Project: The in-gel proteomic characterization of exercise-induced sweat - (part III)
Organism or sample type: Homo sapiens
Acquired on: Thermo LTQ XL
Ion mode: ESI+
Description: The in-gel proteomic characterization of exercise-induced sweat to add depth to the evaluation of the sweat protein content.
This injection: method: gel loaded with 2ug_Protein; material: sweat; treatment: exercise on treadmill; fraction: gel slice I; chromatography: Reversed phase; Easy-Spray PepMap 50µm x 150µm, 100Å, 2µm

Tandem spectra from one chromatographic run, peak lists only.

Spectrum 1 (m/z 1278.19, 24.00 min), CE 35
538.20 16
550.29 7
551.73 14
679.21 11
698.74 18
703.46 31
780.49 5
794.75 7
799.32 26
810.64 5
843.72 8
854.47 8
864.27 6
958.26 15
996.50 10
1002.57 30
1068.69 14
1092.63 17
1130.30 13
1138.66 21
1139.37 22
1171.00 58
1194.50 5
1214.05 9
1214.71 15
1217.25 18
1226.06 32
1233.81 100
1234.68 58
1241.51 5
1244.13 20
1257.59 27
1258.45 35
1259.42 16
1260.28 26
1261.89 7

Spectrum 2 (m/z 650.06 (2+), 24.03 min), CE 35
209.31 7
230.12 6
243.09 7
272.94 6
414.74 5
420.17 5
422.09 14
427.50 4
438.53 21
440.20 100
475.52 5
486.33 7
489.33 10
513.23 5
528.74 6
536.61 4
542.35 11
554.97 9
559.04 4
560.28 7
561.73 4
587.64 4
607.38 5
615.47 4
628.35 5
631.48 17
632.27 16
633.25 9
817.57 13

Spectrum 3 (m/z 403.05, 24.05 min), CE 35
209.97 100
211.10 8
386.18 7

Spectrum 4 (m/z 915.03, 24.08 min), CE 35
331.18 6
383.05 18
441.92 6
458.52 15
459.23 56
494.84 94
512.70 5
513.42 7
514.56 6
687.21 5
704.10 11
705.25 6
719.35 5
737.06 13
738.17 5
754.72 7
842.63 5
844.82 6
845.56 8
850.34 6
851.60 5
855.86 9
861.69 12
864.12 5
879.05 42
880.26 11
881.30 6
885.44 7
889.57 11
894.16 52
894.83 7
895.90 26
896.93 100
898.10 35
899.04 5
901.83 16

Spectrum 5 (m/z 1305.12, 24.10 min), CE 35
384.04 56
422.31 41
500.35 34
513.82 73
574.44 27
692.96 23
719.66 28
755.79 53
776.63 24
794.23 42
820.59 32
843.08 20
880.52 49
883.47 43
884.34 45
897.45 27
1046.34 93
1062.32 51
1063.50 29
1097.83 20
1127.16 49
1138.99 40
1163.62 28
1205.96 26
1212.79 34
1223.15 42
1224.24 39
1232.78 29
1240.55 83
1241.63 39
1242.70 33
1247.59 20
1261.75 28
1271.94 26
1285.13 84
1286.91 100

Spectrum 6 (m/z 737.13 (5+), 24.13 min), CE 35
681.90 100
683.03 4
720.52 14
724.05 6
777.84 4
852.14 59
960.06 6

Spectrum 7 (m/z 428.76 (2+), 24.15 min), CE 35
211.27 4
267.05 5
286.32 6
336.00 25
337.13 7
339.02 5
341.15 8
344.18 5
358.02 5
367.28 6
385.32 5
392.09 21
393.17 9
410.15 50
411.17 16
419.81 100
472.33 23
571.51 13
672.59 45
686.55 6
743.65 27

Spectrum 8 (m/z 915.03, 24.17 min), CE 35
331.11 7
339.14 9
382.86 15
443.18 8
445.30 8
459.14 56
493.22 8
494.11 22
494.95 82
498.88 6
513.41 10
514.38 6
702.96 7
704.18 13
705.11 7
737.07 14
841.20 6
842.90 6
844.35 6
855.77 14
862.63 6
873.62 7
878.20 7
878.88 40
880.08 16
880.97 6
882.06 10
883.53 6
891.70 6
892.70 10
893.63 9
894.43 11
896.34 28
897.21 100
898.02 32
898.89 9

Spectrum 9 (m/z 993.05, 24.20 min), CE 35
510.57 5
514.54 6
701.53 9
748.27 7
757.81 5
760.74 6
783.03 9
815.13 5
817.35 11
841.13 6
842.40 8
845.54 4
847.77 5
855.77 5
894.91 5
911.31 5
913.99 4
926.63 13
928.63 100
946.41 6
948.28 12
953.13 6
956.32 14
957.52 5
970.47 7
974.51 19
975.45 26
976.81 5
981.92 8

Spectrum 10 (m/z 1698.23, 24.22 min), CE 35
991.70 100
1147.51 34
1265.67 73
1335.03 57
1447.71 71
1672.43 51

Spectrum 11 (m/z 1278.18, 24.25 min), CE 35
419.05 14
625.29 13
644.94 7
658.43 11
820.63 11
824.28 20
838.94 9
857.84 36
1034.75 12
1065.79 26
1070.60 26
1080.42 27
1119.81 20
1143.91 14
1145.56 10
1149.73 21
1160.08 13
1167.22 14
1179.32 9
1185.12 22
1193.57 31
1194.51 8
1195.94 38
1214.25 25
1215.15 8
1216.99 29
1233.00 56
1234.43 90
1240.15 22
1241.40 10
1243.15 13
1246.67 13
1256.75 84
1260.12 29
1260.74 100
1261.60 12

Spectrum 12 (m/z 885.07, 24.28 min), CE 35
445.06 9
446.20 8
460.17 6
461.43 6
462.14 19
463.09 10
464.10 39
465.11 28
513.41 100
514.64 6
624.36 5
674.35 5
708.31 4
778.42 5
822.29 6
827.61 11
844.06 39
844.81 20
852.08 6
854.76 29
855.54 8
864.98 14
866.24 9
867.25 17
868.47 14

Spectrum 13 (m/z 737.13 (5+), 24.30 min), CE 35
513.33 4
681.91 100
683.03 7
720.61 24
724.14 6
777.73 6
847.57 5
852.17 62
927.82 4
960.40 13

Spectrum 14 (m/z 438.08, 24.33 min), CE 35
208.12 4
210.08 49
226.10 4
234.23 8
249.38 4
256.13 4
265.76 5
295.92 4
309.21 9
318.21 8
322.58 16
324.21 10
325.21 6
341.38 5
344.60 8
346.00 7
358.46 6
377.23 5
391.38 5
392.50 7
402.27 9
404.05 5
409.45 29
410.54 9
419.12 46
420.12 100
420.76 12
421.44 5

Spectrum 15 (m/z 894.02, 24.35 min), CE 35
295.11 5
430.21 5
435.24 6
454.18 7
470.06 11
471.17 17
472.31 20
473.25 26
474.13 25
475.16 10
506.36 30
507.38 10
513.32 8
579.60 6
615.34 6
621.43 6
633.36 7
682.32 11
708.42 22
765.38 6
791.13 6
813.77 7
849.51 4
850.37 7
851.48 5
857.28 6
858.30 10
859.29 15
873.35 11
874.85 7
875.45 19
876.37 100
877.67 18
878.45 8
879.97 6
883.74 6

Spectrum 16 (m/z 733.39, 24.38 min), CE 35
226.17 10
234.14 5
244.22 51
245.24 24
262.03 52
342.15 11
357.25 17
359.23 22
360.18 7
377.17 100
462.22 14
472.40 11
489.73 4
490.37 25
698.41 9
715.65 17
716.51 58

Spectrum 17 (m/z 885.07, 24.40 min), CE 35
339.19 5
445.03 18
446.02 7
447.11 8
460.17 12
461.40 9
462.25 29
463.17 12
464.08 44
465.17 23
513.38 100
628.58 4
674.34 11
708.38 8
770.23 7
778.42 7
786.32 11
787.53 5
814.64 7
826.07 6
844.19 55
845.02 12
848.00 8
848.88 5
850.17 4
851.71 6
854.15 7
855.13 24
855.84 4
861.06 8
864.31 15
865.19 11
866.48 16
867.31 20
868.38 26
871.57 15

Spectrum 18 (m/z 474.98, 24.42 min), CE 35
264.16 5
265.95 25
295.94 21
297.93 13
429.92 6
430.97 5
439.10 5
457.05 21
458.07 100

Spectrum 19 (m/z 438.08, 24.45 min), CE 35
183.18 5
208.27 4
210.08 41
210.89 7
211.99 5
225.91 8
227.20 6
234.07 5
263.02 9
291.18 12
296.27 8
308.31 6
322.32 10
324.28 6
340.33 13
346.15 15
347.19 4
356.28 7
391.32 7
392.21 10
393.29 15
394.39 5
408.04 4
409.35 36
410.36 4
411.82 4
419.31 50
420.14 100
421.31 8
428.56 16

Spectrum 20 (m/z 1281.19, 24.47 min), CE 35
672.86 8
778.57 10
787.46 7
793.15 8
810.40 11
853.16 9
862.34 40
868.54 13
879.70 11
894.93 7
902.16 12
925.23 13
1000.26 9
1073.31 14
1086.64 28
1105.05 15
1136.93 8
1154.63 19
1169.62 52
1182.54 11
1196.77 20
1208.24 9
1210.33 30
1218.67 25
1219.93 19
1221.76 11
1230.64 11
1238.98 56
1239.74 24
1246.65 31
1247.67 31
1253.19 16
1257.89 39
1262.25 26
1264.78 30
1265.47 100

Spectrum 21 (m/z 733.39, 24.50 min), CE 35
226.14 11
234.05 5
244.17 48
245.21 26
262.12 53
342.05 10
357.34 16
359.16 22
360.21 7
377.19 100
462.25 14
472.33 12
473.24 4
489.75 6
490.37 22
698.42 8
715.70 18
716.59 56

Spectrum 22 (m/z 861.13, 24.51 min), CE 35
425.97 12
441.22 26
443.08 42
444.55 12
445.29 13
446.90 10
650.97 79
652.10 100
652.84 14
716.46 10
788.17 19
788.99 21
792.03 11
792.64 45
797.69 9
799.02 11
804.16 10
806.86 25
809.30 11
818.38 29
823.60 19
825.50 37
826.42 30
827.72 23
828.91 10
830.42 11
831.12 11
832.33 11
838.10 14
838.74 9
841.97 18
842.87 13
844.35 51
845.20 99
846.32 21
850.60 18

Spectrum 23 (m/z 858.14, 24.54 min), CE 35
513.43 29
514.37 5
647.36 10
743.60 4
783.78 8
787.78 100
788.45 44
795.05 4
805.56 10
813.75 6
816.72 5
821.97 5
825.59 6
826.82 4
839.62 23
840.80 11
842.79 7
844.01 10
844.98 4

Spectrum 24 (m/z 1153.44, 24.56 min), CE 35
513.49 7
514.51 5
805.40 4
955.07 5
1019.63 9
1020.38 10
1060.54 10
1093.04 5
1106.47 9
1112.19 50
1112.82 100
1116.92 8
1117.68 8
1123.29 51
1124.22 7
1129.41 5
1135.60 16
1136.56 6
1137.89 6

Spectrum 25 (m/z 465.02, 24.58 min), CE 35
445.12 100
447.11 19
448.13 6

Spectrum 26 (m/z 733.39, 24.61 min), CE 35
226.15 10
234.13 5
244.18 46
245.14 25
262.07 49
342.14 11
357.25 18
359.17 21
360.25 8
377.15 100
462.30 15
472.31 12
490.21 27
698.55 7
715.65 18
716.46 57

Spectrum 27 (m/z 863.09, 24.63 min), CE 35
441.00 32
442.03 22
443.08 26
445.17 15
473.38 9
650.75 24
651.50 100
652.28 51
685.21 8
737.89 11
740.56 8
784.99 8
787.85 24
792.51 55
793.18 9
798.86 17
806.79 45
816.06 18
819.57 10
823.59 11
824.31 16
825.34 14
826.38 27
827.36 13
828.05 14
831.82 11
838.08 11
841.26 20
842.15 11
843.05 26
844.19 43
844.93 39
845.65 36
846.75 21
848.54 22
851.37 10

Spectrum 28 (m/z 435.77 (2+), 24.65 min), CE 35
426.82 15
472.34 5
672.50 17
743.55 100
744.62 6

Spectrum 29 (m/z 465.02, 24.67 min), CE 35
445.10 100
447.02 24
448.01 6

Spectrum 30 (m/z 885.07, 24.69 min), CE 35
445.01 6
446.12 4
460.10 15
460.95 5
462.03 25
463.02 12
464.05 31
465.20 25
513.43 100
690.42 6
708.43 4
786.33 14
787.34 6
814.68 12
831.88 6
833.16 4
840.66 6
844.44 39
847.98 4
849.14 5
850.10 6
854.68 22
855.55 6
860.52 7
862.77 5
863.82 5
865.07 17
866.36 14
867.20 16
868.24 10

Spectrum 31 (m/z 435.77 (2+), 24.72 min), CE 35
426.78 15
472.45 5
672.54 16
743.62 100

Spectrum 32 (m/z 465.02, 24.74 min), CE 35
445.08 100
447.02 25
448.06 7

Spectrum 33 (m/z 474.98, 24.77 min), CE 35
263.98 5
265.95 37
295.91 22
298.06 12
429.80 6
430.86 5
438.98 4
456.48 6
457.27 30
458.04 100

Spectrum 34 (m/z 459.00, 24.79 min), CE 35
250.03 7
331.06 7
338.98 39
352.23 9
383.00 100
441.34 9
442.07 25

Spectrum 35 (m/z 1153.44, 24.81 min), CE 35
513.47 18
514.36 7
805.48 5
975.88 9
1003.32 5
1011.00 4
1013.92 6
1019.69 9
1025.18 10
1054.28 9
1055.30 10
1060.24 11
1092.47 5
1107.08 9
1108.51 10
1109.47 7
1112.46 100
1113.25 39
1114.85 10
1117.39 7
1123.37 68
1128.68 13
1129.39 15
1131.32 11
1132.48 6
1134.69 9
1135.72 24
1137.12 6
1138.92 6

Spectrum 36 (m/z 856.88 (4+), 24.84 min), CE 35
513.43 10
783.28 6
787.72 100
805.42 6
874.47 21
879.17 8
898.10 13
927.17 20
950.78 16
974.56 10
1049.89 14
1054.82 7

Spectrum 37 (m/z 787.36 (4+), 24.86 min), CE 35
298.18 6
438.21 5
509.27 7
513.39 51
514.39 10
527.33 6
737.11 7
814.52 5
868.38 6
869.04 7
873.94 20
874.61 100
878.74 14
879.36 32
898.21 20
927.29 24
950.90 14
968.65 6
974.63 34
1045.85 5
1054.60 23
1055.29 21
1090.42 6
1105.44 5
1133.64 5
1134.30 5
1204.96 11
1311.45 5

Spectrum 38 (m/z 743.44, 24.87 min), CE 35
255.20 24
272.33 13
320.15 18
337.09 15
341.31 4
355.10 5
368.26 5
385.27 6
426.30 4
436.19 18
454.28 11
472.35 7
571.50 5
664.46 6
681.56 6
699.58 52
707.56 5
708.65 6
713.48 11
725.50 100
726.53 13

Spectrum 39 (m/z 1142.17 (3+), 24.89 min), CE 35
513.39 45
514.42 5
805.51 8
974.54 4
1043.91 10
1049.82 100
1104.87 10
1302.34 7
1308.84 4
1310.98 97
1317.89 46
1346.51 14
1390.05 22
1425.35 6
1426.00 5
1447.92 6
1448.66 4
1456.17 5
1457.07 78

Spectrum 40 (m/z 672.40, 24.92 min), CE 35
255.12 38
270.19 6
272.24 12
383.18 4
385.30 6
454.38 4
472.44 6
593.36 6
610.53 4
628.50 100
637.47 7
642.53 7
654.51 33
655.53 17
